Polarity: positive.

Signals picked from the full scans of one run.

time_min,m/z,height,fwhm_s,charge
3.19,406.9,4.6e5,27,-
25.79,623.5,8.0e5,133,1
27.02,563.4,4.6e5,24,-
27.60,490.1,4.8e5,53,-
27.70,972.8,1.3e6,27,1
27.74,649.1,4.8e5,26,-
27.79,972.2,1.8e6,41,-
27.84,991.3,5.3e5,35,1
27.99,648.6,4.6e5,52,-
28.18,492.8,2.1e6,23,-
28.18,656.8,1.7e6,25,-
28.23,656.2,7.5e5,26,-
28.23,699.2,5.3e5,23,1
28.51,582.6,4.5e5,32,-
28.61,907.9,4.8e5,29,1
28.61,908.8,4.7e5,37,1
28.70,375.5,8.5e5,29,-
28.70,908.2,6.2e5,48,1
28.75,581.8,1.2e6,48,-
28.80,375.8,1.7e6,54,-
28.84,573.8,5.0e5,39,-
28.89,376.3,9.4e5,25,-
28.89,388.3,4.9e5,91,1
28.93,591.5,4.8e5,67,-
28.98,562.9,1.1e7,46,-
28.98,574.0,5.8e5,34,-
28.98,657.8,4.3e5,39,-
29.02,920.0,1.6e6,28,-
29.02,656.0,7.3e5,14,-
29.02,645.9,4.5e5,20,-
29.07,613.9,8.7e6,20,-
29.07,626.5,1.6e6,31,1
29.07,703.0,5.5e5,23,1
29.12,460.8,1.8e7,26,-
29.12,614.1,1.0e7,28,-
29.12,563.5,4.1e6,26,-
29.12,656.6,1.3e6,31,-
29.12,984.5,6.9e5,20,-
29.12,474.9,5.9e5,45,-
29.12,434.5,4.4e5,20,-
